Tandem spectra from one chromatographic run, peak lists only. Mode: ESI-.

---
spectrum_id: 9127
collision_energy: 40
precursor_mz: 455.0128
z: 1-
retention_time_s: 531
mass_to_charge: [78.958,152.995,171.006,227.032,227.201,228.204]
h: [11,27,1,4,100,1]

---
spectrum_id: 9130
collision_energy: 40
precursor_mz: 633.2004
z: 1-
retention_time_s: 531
mass_to_charge: [78.958,124.157,152.995,221.839,233.962,236.947,289.181,307.999,351.990,503.826]
h: [100,12,23,41,24,24,12,45,20,12]

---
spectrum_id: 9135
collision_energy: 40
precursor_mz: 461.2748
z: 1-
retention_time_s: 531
mass_to_charge: [62.906,84.872,91.112,118.963,173.140,225.186,253.217,440.998]
h: [53,42,45,45,43,58,100,55]

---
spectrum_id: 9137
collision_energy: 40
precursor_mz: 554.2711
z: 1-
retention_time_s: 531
mass_to_charge: [78.958,129.018,152.995,187.116,217.933,217.970,218.013,224.858,227.201,381.206]
h: [60,14,100,13,30,63,16,18,23,31]

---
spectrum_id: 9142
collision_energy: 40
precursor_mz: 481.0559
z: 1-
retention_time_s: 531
mass_to_charge: [78.958,152.995,171.006,219.108,227.032,245.044,253.217,253.281,254.222]
h: [6,13,1,1,3,1,100,1,2]

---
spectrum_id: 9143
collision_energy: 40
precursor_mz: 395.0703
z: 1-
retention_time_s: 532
mass_to_charge: [78.958,110.984,167.011,185.021,227.202,227.243,228.205]
h: [3,2,1,2,100,1,3]

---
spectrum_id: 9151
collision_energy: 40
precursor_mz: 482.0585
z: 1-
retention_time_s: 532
mass_to_charge: [78.958,152.995,227.032,245.043,253.154,253.217,254.220]
h: [8,15,3,1,1,100,42]

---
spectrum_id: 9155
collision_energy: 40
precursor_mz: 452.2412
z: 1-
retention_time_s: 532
mass_to_charge: [78.958,112.984,152.995,224.033,227.201,248.960,253.217,254.220,255.223,452.240]
h: [27,25,28,7,100,9,18,18,30,57]

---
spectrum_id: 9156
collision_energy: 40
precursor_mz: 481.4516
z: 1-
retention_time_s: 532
mass_to_charge: [78.958,152.995,171.006,227.032,245.043,253.155,253.217,254.220]
h: [6,12,1,2,1,1,100,3]

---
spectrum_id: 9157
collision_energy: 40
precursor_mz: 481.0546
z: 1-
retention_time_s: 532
mass_to_charge: [78.958,152.995,171.006,227.032,245.043,253.217,253.282,254.221]
h: [5,12,1,2,1,100,1,1]

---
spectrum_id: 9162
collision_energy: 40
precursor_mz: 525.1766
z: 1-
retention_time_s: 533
mass_to_charge: [78.958,110.984,164.926,167.010,218.094,218.132,250.962,268.974,347.133,479.174]
h: [85,30,36,56,45,56,19,50,53,100]

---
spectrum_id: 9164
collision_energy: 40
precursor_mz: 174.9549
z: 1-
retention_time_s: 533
mass_to_charge: [118.965,132.981,146.932,146.960,154.992,160.976,174.955]
h: [37,2,1,100,1,6,14]

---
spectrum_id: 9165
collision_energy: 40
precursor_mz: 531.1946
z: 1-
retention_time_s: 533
mass_to_charge: [78.958,110.984,112.984,152.994,167.010,185.021,227.201,331.153,395.220,463.205]
h: [5,3,3,2,5,3,100,2,37,22]

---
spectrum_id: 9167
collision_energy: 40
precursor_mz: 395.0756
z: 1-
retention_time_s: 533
mass_to_charge: [78.958,110.984,167.011,185.021,217.778,227.133,227.202,227.256,228.205]
h: [2,2,1,2,2,1,100,1,2]

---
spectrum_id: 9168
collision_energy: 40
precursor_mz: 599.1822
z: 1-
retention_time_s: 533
mass_to_charge: [78.958,110.984,112.984,167.010,217.771,219.103,219.123,227.201,395.220,463.206]
h: [6,4,17,4,10,4,3,100,36,30]

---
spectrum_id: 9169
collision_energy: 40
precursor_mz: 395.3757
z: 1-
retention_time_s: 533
mass_to_charge: [78.958,110.984,167.010,185.021,227.147,227.202,228.205]
h: [2,2,1,2,1,100,5]

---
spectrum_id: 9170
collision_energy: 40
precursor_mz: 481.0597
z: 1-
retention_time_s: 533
mass_to_charge: [78.958,152.995,219.089,227.032,253.155,253.217,254.221]
h: [4,11,3,3,1,100,1]

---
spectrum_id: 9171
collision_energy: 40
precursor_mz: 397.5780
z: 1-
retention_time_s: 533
mass_to_charge: [78.958,79.956,96.959,110.984,185.021,217.803,227.201,228.205,229.207,230.210]
h: [4,2,14,3,2,4,73,52,100,4]

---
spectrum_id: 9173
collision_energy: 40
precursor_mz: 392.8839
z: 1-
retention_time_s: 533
mass_to_charge: [56.019,78.958,167.009,219.095,219.128,224.853,224.874,225.185]
h: [3,7,6,3,14,5,5,100]

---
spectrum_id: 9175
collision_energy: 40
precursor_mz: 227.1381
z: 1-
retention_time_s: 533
mass_to_charge: [158.977]
h: [100]

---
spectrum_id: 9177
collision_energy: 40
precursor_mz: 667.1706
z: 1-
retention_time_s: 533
mass_to_charge: [112.984,180.971,217.792,217.818,227.201,228.206,395.218,463.208,531.191,611.224]
h: [33,4,16,27,100,5,22,49,4,4]

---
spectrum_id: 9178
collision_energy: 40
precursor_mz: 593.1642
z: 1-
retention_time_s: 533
mass_to_charge: [78.958,152.995,164.926,167.010,174.955,218.052,218.079,347.133,407.222,479.171]
h: [79,72,36,50,26,71,33,38,28,100]

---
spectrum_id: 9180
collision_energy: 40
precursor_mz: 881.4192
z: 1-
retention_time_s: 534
mass_to_charge: [78.958,110.983,126.044,185.022,224.863,227.201,395.220,461.226,463.207,813.435]
h: [7,3,3,3,3,100,34,3,8,7]

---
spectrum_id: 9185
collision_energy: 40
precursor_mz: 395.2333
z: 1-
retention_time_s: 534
mass_to_charge: [78.958,110.984,185.021,219.103,227.148,227.201,227.269,228.205]
h: [2,2,2,2,1,100,1,4]

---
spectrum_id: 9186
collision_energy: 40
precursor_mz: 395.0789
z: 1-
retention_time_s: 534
mass_to_charge: [78.958,110.984,185.021,227.201,227.256,228.204]
h: [3,2,2,100,1,1]

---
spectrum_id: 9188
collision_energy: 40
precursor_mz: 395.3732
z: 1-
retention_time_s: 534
mass_to_charge: [78.958,110.984,167.010,185.021,227.146,227.201,228.205]
h: [3,2,1,2,1,100,5]

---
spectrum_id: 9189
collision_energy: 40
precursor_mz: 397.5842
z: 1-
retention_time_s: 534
mass_to_charge: [78.958,96.959,110.984,185.021,187.026,219.142,227.201,228.205,229.207,230.210]
h: [5,11,3,2,2,3,77,52,100,3]

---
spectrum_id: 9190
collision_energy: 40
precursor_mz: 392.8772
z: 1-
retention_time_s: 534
mass_to_charge: [50.011,78.958,110.913,110.984,167.010,225.186,265.960,285.039,316.079,352.986]
h: [3,9,3,4,5,100,4,4,4,5]

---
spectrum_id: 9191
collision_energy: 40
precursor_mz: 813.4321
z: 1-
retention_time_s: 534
mass_to_charge: [78.958,110.984,167.010,185.021,227.201,227.228,228.205,395.220,694.101,813.430]
h: [4,3,1,2,100,2,2,37,1,4]

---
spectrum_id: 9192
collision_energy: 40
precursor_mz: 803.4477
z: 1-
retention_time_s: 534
mass_to_charge: [78.958,96.968,112.985,152.995,218.065,218.090,227.201,395.219,407.220,463.208]
h: [48,6,10,100,4,19,32,12,46,5]

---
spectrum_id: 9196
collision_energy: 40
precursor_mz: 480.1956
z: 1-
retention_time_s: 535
mass_to_charge: [61.987,78.958,152.995,217.858,227.032,227.201,245.043,253.217,253.281,480.193]
h: [5,7,12,5,2,6,1,100,1,3]

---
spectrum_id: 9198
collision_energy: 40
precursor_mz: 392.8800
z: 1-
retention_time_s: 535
mass_to_charge: [78.958,167.011,185.021,219.094,219.117,219.152,225.185,226.189,240.990,253.275]
h: [11,9,5,10,34,4,100,4,6,4]

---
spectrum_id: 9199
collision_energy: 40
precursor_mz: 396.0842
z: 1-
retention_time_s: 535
mass_to_charge: [57.050,78.958,110.984,167.011,185.021,227.201,228.150,228.205,229.207]
h: [1,5,4,2,3,70,1,100,2]

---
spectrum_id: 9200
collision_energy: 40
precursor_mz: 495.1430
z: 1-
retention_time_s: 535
mass_to_charge: [78.958,152.995,178.883,193.907,196.894,218.258,219.096,219.116,267.234,495.147]
h: [74,33,29,28,54,21,21,26,27,100]

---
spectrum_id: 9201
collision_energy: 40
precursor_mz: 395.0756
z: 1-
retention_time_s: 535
mass_to_charge: [78.958,110.984,167.011,185.021,227.149,227.202,228.204]
h: [2,2,1,3,1,100,3]

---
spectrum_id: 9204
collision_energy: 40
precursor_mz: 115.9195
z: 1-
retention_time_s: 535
mass_to_charge: [99.925,100.924,115.920]
h: [31,1,100]

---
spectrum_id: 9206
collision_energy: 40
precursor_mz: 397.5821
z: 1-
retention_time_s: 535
mass_to_charge: [78.958,96.959,110.984,185.021,187.025,227.201,228.205,229.207,229.262,230.210]
h: [5,9,3,2,2,73,51,100,1,3]

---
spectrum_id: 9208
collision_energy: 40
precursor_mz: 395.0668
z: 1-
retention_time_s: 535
mass_to_charge: [78.958,110.984,185.021,218.159,227.147,227.201,228.205]
h: [3,2,2,2,1,100,2]

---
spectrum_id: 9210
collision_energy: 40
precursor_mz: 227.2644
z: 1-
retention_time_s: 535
mass_to_charge: [130.982,158.978,227.266]
h: [69,100,94]

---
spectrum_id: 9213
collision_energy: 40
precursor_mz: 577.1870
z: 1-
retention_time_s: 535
mass_to_charge: [78.958,110.984,152.995,167.011,174.955,227.201,267.234,331.150,463.193,531.184]
h: [92,22,75,56,26,27,97,39,100,26]

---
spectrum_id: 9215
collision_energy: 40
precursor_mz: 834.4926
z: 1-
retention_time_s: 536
mass_to_charge: [69.888,78.958,81.934,107.893,168.875,227.201,241.216,385.909,395.221,438.263]
h: [15,17,12,13,16,42,100,16,18,67]

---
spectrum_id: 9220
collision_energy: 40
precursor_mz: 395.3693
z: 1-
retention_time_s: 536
mass_to_charge: [78.958,110.984,167.011,185.021,227.148,227.202,227.270,228.205]
h: [2,2,1,2,1,100,1,5]

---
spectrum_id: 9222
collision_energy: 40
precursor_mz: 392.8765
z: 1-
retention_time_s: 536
mass_to_charge: [78.958,110.984,147.821,167.011,183.171,219.087,225.164,225.186,372.995]
h: [8,7,4,6,5,37,3,100,7]

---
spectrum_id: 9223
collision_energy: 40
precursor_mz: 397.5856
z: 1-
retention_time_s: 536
mass_to_charge: [78.958,96.959,110.984,185.021,187.025,217.996,227.201,228.205,229.207,230.210]
h: [4,7,3,2,2,6,77,56,100,4]

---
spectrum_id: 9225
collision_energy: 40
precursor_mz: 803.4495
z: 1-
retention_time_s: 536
mass_to_charge: [78.958,96.968,112.984,152.995,219.096,219.117,219.136,227.201,395.222,407.220]
h: [57,6,12,100,9,11,7,34,14,50]

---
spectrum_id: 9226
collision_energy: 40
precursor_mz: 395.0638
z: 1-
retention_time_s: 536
mass_to_charge: [78.958,110.984,185.021,227.148,227.201,228.205]
h: [2,2,2,1,100,2]

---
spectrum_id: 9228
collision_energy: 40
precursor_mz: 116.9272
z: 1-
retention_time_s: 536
mass_to_charge: [99.925,100.925,116.928]
h: [19,3,100]

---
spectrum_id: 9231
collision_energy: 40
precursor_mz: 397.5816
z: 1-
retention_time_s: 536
mass_to_charge: [78.958,96.959,110.984,185.021,187.025,219.280,227.201,228.205,229.207,230.210]
h: [5,6,3,2,2,3,74,52,100,3]

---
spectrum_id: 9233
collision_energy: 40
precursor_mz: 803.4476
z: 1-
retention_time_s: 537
mass_to_charge: [78.958,96.968,112.984,137.816,152.995,227.201,248.962,395.220,407.220,463.208]
h: [46,6,18,4,100,43,4,15,57,11]

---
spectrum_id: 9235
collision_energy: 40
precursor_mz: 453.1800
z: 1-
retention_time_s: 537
mass_to_charge: [78.958,112.984,180.972,225.186,227.201,248.960,254.222,316.948,395.222,453.186]
h: [5,100,21,8,44,36,5,5,8,10]

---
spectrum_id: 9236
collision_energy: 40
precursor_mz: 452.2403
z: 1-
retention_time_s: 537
mass_to_charge: [78.958,112.984,152.995,217.993,218.019,227.201,248.959,253.217,254.220,255.224]
h: [29,100,22,13,47,98,34,40,38,66]

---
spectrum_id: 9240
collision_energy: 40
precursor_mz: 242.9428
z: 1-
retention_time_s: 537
mass_to_charge: [86.974,118.965,120.989,146.960,160.976,174.955,202.993,219.085,223.001]
h: [2,16,1,76,3,100,2,11,2]

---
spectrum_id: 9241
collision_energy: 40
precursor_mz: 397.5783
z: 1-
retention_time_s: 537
mass_to_charge: [78.958,96.959,110.984,185.021,187.026,218.145,227.201,228.205,229.207,230.209]
h: [5,5,3,2,2,5,73,53,100,3]

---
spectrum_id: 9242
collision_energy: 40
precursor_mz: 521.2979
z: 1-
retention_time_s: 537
mass_to_charge: [78.958,112.984,180.972,218.143,227.200,248.960,267.233,316.948,464.277,521.299]
h: [9,60,7,18,7,21,100,8,19,20]

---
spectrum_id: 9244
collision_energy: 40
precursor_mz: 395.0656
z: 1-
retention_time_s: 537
mass_to_charge: [78.958,110.984,167.011,185.021,227.201,228.205]
h: [2,2,1,2,100,3]

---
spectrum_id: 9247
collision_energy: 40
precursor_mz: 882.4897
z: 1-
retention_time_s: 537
mass_to_charge: [78.958,164.196,183.819,214.047,227.201,228.204,267.233,395.222,464.278,882.486]
h: [10,3,3,4,71,7,100,22,50,14]

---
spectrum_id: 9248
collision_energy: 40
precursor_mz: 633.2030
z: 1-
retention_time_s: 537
mass_to_charge: [78.958,152.995,208.932,217.755,224.860,233.963,239.249,307.999,316.087,351.989]
h: [100,24,15,14,21,24,17,69,15,40]

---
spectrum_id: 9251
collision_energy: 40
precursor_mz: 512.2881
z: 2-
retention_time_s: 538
mass_to_charge: [78.958,152.995,218.161,218.197,219.096,219.117,267.233,267.265,512.288,757.347]
h: [15,33,9,14,8,8,100,5,37,10]

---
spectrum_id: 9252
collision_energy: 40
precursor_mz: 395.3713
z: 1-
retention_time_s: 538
mass_to_charge: [78.958,110.984,167.010,185.021,227.134,227.202,227.254,228.205]
h: [2,2,1,2,1,100,1,4]

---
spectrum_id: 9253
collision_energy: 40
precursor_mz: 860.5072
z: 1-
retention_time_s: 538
mass_to_charge: [78.958,140.011,214.046,227.201,267.233,267.266,268.236,395.220,456.488,464.278]
h: [6,2,2,37,100,4,4,20,2,57]

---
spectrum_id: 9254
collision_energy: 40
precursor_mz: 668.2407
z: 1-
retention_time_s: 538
mass_to_charge: [78.958,112.984,196.036,227.202,228.204,267.233,396.221,464.209,464.277,532.264]
h: [7,16,3,4,5,100,3,3,41,17]

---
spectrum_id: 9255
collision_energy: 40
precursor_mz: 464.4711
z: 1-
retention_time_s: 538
mass_to_charge: [78.958,140.011,214.048,218.014,267.164,267.233,268.236]
h: [4,2,2,1,1,100,5]

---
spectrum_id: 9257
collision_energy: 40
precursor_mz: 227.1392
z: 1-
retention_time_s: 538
mass_to_charge: [130.983,158.978,219.085]
h: [53,64,100]

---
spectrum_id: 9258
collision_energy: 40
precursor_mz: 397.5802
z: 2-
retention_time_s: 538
mass_to_charge: [78.958,96.959,110.984,185.021,187.025,218.006,227.201,228.205,229.207,230.209]
h: [4,4,3,2,2,3,78,50,100,2]

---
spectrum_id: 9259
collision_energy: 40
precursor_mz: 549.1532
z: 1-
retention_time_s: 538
mass_to_charge: [61.987,78.958,115.919,130.943,152.995,217.996,253.217,267.233,464.278,481.257]
h: [12,20,18,10,26,10,100,31,7,74]

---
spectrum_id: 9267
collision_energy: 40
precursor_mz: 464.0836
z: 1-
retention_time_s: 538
mass_to_charge: [78.958,140.011,214.048,267.164,267.233,267.321,268.237]
h: [3,1,2,1,100,1,2]

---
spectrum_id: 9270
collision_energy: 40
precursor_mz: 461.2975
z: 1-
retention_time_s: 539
mass_to_charge: [70.913,218.194,253.219,270.252,284.853,434.028]
h: [8,100,8,7,9,10]

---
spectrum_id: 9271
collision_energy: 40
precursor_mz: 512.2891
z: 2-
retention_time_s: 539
mass_to_charge: [78.958,152.995,219.124,267.233,268.237,278.342,512.285,534.003,566.457,757.351]
h: [15,42,25,100,11,4,41,4,4,10]

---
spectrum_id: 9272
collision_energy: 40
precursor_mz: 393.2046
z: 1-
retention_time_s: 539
mass_to_charge: [78.958,110.984,167.010,174.855,219.117,219.143,225.185,225.209,264.988,393.203]
h: [8,8,6,4,6,23,100,7,4,23]

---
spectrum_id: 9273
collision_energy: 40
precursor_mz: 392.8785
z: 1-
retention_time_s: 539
mass_to_charge: [53.963,78.958,143.113,158.833,167.010,219.101,219.136,224.855,225.186,274.084]
h: [5,9,6,5,7,8,17,12,100,6]

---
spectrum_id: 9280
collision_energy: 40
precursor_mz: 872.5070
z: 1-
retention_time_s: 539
mass_to_charge: [78.958,112.985,152.995,219.088,219.109,219.129,267.233,407.220,464.278,532.270]
h: [52,25,100,9,15,11,77,45,47,16]

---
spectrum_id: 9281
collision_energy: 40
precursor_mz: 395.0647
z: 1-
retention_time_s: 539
mass_to_charge: [78.958,110.984,167.011,185.022,227.146,227.202,228.205]
h: [3,2,2,2,1,100,2]

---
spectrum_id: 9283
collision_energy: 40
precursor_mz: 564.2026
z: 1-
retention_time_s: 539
mass_to_charge: [78.958,99.924,115.919,141.959,152.995,178.883,179.891,196.894,267.233,564.204]
h: [100,17,16,17,85,16,28,37,40,95]

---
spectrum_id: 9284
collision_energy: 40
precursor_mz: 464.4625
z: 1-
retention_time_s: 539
mass_to_charge: [78.958,140.011,214.048,267.234,267.303,268.236]
h: [3,1,2,100,1,5]

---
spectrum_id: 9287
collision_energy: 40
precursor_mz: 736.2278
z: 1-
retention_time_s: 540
mass_to_charge: [78.958,112.984,180.972,214.049,218.178,218.204,267.233,333.896,464.277,532.264]
h: [4,28,5,5,13,27,100,4,28,21]

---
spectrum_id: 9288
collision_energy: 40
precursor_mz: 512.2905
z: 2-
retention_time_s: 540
mass_to_charge: [78.958,152.995,218.173,218.208,219.107,219.130,267.233,268.237,512.287,757.344]
h: [16,36,11,5,18,10,100,7,40,10]

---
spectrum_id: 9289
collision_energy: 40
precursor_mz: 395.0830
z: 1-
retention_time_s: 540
mass_to_charge: [78.958,110.984,167.010,185.021,227.202,228.205]
h: [3,3,2,2,100,2]

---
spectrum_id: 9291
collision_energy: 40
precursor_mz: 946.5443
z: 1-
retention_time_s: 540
mass_to_charge: [78.958,152.995,227.032,253.186,253.217,254.221,300.920,481.257,482.262,716.618]
h: [13,26,2,3,100,3,2,96,5,2]

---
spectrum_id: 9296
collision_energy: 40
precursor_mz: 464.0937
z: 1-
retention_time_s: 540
mass_to_charge: [78.958,140.011,214.048,267.233,268.236]
h: [3,2,2,100,3]

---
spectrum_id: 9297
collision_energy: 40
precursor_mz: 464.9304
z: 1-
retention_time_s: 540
mass_to_charge: [78.958,140.010,196.037,214.048,267.233,267.302,268.236]
h: [4,2,1,2,100,1,12]

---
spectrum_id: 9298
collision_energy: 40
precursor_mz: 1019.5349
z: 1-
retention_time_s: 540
mass_to_charge: [78.958,140.011,214.048,267.233,268.236,464.278,464.352,465.280,532.265,951.545]
h: [6,2,3,100,5,44,2,2,8,11]

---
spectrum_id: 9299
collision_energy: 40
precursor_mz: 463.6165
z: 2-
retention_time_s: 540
mass_to_charge: [66.807,78.958,140.011,196.038,214.048,218.510,267.233]
h: [1,2,1,1,2,2,100]

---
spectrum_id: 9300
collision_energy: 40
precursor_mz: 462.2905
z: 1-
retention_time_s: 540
mass_to_charge: [78.958,96.967,152.994,167.010,217.801,227.201,253.217,265.220,267.233,395.220]
h: [13,4,7,5,47,100,16,6,10,44]

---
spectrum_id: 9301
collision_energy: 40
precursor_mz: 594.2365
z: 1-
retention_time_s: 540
mass_to_charge: [78.958,152.994,164.926,196.037,217.772,217.814,279.990,298.001,387.162,548.233]
h: [100,34,49,54,54,46,20,49,40,82]

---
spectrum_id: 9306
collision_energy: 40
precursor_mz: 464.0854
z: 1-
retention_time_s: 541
mass_to_charge: [78.958,140.011,214.048,267.233,268.236]
h: [4,2,2,100,2]

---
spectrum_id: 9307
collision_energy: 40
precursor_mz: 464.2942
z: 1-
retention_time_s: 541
mass_to_charge: [78.958,140.011,196.037,214.048,267.164,267.233,268.236]
h: [3,1,1,2,1,100,3]

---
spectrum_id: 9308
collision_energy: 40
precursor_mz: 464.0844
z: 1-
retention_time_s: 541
mass_to_charge: [78.958,140.011,214.048,267.234]
h: [3,2,2,100]

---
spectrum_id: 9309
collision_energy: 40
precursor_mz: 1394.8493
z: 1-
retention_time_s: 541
mass_to_charge: [140.011,214.048,267.233,268.237,464.277,465.279]
h: [2,2,100,3,86,3]

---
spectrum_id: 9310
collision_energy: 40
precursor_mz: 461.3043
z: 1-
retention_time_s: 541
mass_to_charge: [54.042,137.929,244.188,253.217,267.233,406.124,440.993]
h: [38,46,40,100,45,58,58]

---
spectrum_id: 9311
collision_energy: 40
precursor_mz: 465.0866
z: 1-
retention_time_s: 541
mass_to_charge: [78.958,140.011,196.037,214.048,267.146,267.234,267.302,268.236]
h: [3,2,1,2,1,100,1,32]

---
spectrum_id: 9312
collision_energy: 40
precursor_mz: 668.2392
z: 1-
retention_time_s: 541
mass_to_charge: [78.958,112.984,152.995,184.070,267.233,275.884,307.309,464.278,532.264,620.775]
h: [7,15,4,3,100,3,3,45,14,3]

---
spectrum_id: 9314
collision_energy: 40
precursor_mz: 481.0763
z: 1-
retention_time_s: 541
mass_to_charge: [78.958,96.968,152.995,171.005,218.186,227.032,253.155,253.217,254.221]
h: [19,1,30,1,3,4,1,100,1]

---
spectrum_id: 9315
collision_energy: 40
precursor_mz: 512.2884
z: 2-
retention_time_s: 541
mass_to_charge: [78.958,152.995,218.177,218.215,224.872,267.233,267.265,268.236,512.285,757.350]
h: [22,37,23,6,6,100,7,11,47,8]

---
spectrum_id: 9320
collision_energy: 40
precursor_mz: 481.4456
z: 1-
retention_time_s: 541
mass_to_charge: [78.958,96.968,152.995,171.006,227.032,253.217,253.281,254.220]
h: [15,1,28,2,4,100,1,6]

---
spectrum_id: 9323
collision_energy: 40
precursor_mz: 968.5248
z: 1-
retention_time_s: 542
mass_to_charge: [78.958,152.994,227.034,253.217,254.221,267.233,464.279,481.257,482.264,968.523]
h: [20,27,3,100,4,27,11,91,5,8]

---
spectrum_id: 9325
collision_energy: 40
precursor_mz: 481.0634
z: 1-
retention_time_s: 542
mass_to_charge: [78.958,96.969,152.995,171.006,227.032,245.044,253.217]
h: [16,1,30,2,3,1,100]

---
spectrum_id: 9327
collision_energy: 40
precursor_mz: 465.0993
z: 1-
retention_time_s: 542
mass_to_charge: [78.958,140.011,196.037,214.048,267.233,267.259,267.302,268.236]
h: [8,3,1,3,100,2,1,49]

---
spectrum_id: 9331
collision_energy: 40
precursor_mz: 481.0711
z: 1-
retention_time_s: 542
mass_to_charge: [78.958,96.968,152.995,171.006,227.032,245.042,253.217,253.281]
h: [17,1,29,2,3,1,100,1]

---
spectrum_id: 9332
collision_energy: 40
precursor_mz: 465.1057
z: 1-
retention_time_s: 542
mass_to_charge: [78.958,140.011,196.037,214.048,267.234,267.302,268.236]
h: [5,2,1,3,100,1,33]

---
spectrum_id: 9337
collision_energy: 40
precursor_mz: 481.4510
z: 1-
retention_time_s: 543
mass_to_charge: [78.958,96.968,152.995,171.006,227.032,245.044,253.153,253.217,254.220]
h: [16,2,31,2,4,1,1,100,7]

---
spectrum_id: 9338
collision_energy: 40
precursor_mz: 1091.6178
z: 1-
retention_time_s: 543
mass_to_charge: [78.958,140.011,152.995,196.037,267.233,268.059,268.236,464.277,626.331,627.340]
h: [14,5,13,11,100,4,4,21,84,5]

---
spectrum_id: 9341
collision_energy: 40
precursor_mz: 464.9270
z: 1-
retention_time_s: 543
mass_to_charge: [78.958,140.011,214.048,218.866,267.163,267.233,268.236]
h: [4,2,2,2,1,100,14]

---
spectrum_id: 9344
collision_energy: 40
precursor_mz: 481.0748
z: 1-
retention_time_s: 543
mass_to_charge: [78.958,96.968,152.995,171.005,217.837,217.864,227.032,253.217,253.281,254.220]
h: [14,1,29,1,2,2,4,100,1,4]

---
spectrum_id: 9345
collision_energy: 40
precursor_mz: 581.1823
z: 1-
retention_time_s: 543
mass_to_charge: [78.958,115.919,116.928,152.995,178.883,179.892,180.899,196.894,217.843,581.183]
h: [100,40,29,46,29,30,28,33,53,94]

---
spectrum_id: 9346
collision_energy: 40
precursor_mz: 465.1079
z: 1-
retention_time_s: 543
mass_to_charge: [78.958,140.011,196.037,214.048,267.234,268.236]
h: [2,2,1,3,100,29]

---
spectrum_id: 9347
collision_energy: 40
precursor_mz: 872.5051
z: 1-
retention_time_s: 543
mass_to_charge: [78.958,96.968,112.985,152.995,253.218,267.233,388.950,407.220,464.277,532.268]
h: [64,6,7,100,4,67,3,67,35,5]

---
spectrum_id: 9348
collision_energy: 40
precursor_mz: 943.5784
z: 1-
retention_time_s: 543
mass_to_charge: [78.958,140.011,214.048,224.873,267.233,268.236,464.277,465.281,478.293,861.984]
h: [5,2,2,2,100,4,37,2,26,2]

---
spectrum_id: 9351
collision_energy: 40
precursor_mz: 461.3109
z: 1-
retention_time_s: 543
mass_to_charge: [102.081,122.979,143.067,217.868,266.214,364.269]
h: [7,9,8,100,8,8]

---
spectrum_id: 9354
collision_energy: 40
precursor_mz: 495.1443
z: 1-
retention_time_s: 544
mass_to_charge: [78.958,115.919,116.927,152.994,178.884,179.891,193.907,196.894,217.863,495.145]
h: [65,16,13,14,20,30,35,29,34,100]

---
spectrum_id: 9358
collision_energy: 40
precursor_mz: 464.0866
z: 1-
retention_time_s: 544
mass_to_charge: [78.958,140.011,214.048,217.994,267.233,267.303,268.237]
h: [3,1,2,3,100,1,2]

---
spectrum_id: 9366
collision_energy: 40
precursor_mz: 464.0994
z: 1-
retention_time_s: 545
mass_to_charge: [78.958,140.011,214.047,267.145,267.233,267.301,268.237]
h: [5,2,2,1,100,1,2]

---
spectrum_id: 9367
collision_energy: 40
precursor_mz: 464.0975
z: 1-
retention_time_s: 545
mass_to_charge: [78.958,140.011,196.037,214.048,267.163,267.233,268.236]
h: [3,2,1,2,1,100,4]

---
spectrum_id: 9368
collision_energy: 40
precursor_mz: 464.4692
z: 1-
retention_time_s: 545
mass_to_charge: [78.958,140.011,214.048,267.165,267.233,268.236]
h: [4,2,2,1,100,5]

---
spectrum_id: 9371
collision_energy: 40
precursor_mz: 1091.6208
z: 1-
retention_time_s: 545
mass_to_charge: [78.958,140.011,152.994,196.037,267.233,268.060,268.237,464.277,626.331,627.339]
h: [15,4,10,9,100,3,3,21,92,6]

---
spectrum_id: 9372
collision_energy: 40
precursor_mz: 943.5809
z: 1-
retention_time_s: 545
mass_to_charge: [78.958,267.233,268.236,330.683,390.217,464.278,478.292,488.728,694.342,850.337]
h: [7,100,4,2,2,36,26,2,3,2]

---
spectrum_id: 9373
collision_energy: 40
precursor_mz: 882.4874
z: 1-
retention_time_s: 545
mass_to_charge: [78.958,110.984,167.011,214.048,227.201,267.233,268.236,395.220,464.277,882.493]
h: [11,5,4,2,45,100,4,26,52,9]

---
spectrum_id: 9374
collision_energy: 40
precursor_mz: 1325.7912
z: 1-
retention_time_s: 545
mass_to_charge: [211.920,224.854,224.876,227.202,267.233,317.243,336.109,337.888,395.219,464.277]
h: [8,9,7,20,98,8,8,7,10,100]

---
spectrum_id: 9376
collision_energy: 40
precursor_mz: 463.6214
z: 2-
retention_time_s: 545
mass_to_charge: [66.807,78.958,140.011,214.048,218.504,227.201,267.233,395.220]
h: [1,2,1,2,5,2,100,1]

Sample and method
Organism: Edwardsiella tarda
MS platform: Agilent 6470A
Time: 5 h
Medium: M9 minimal medium
Treatment: exogenous L-arginine
Strain: ATCC 15947
Material: Bacterial cells
Run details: sample source: Wild-type
Title: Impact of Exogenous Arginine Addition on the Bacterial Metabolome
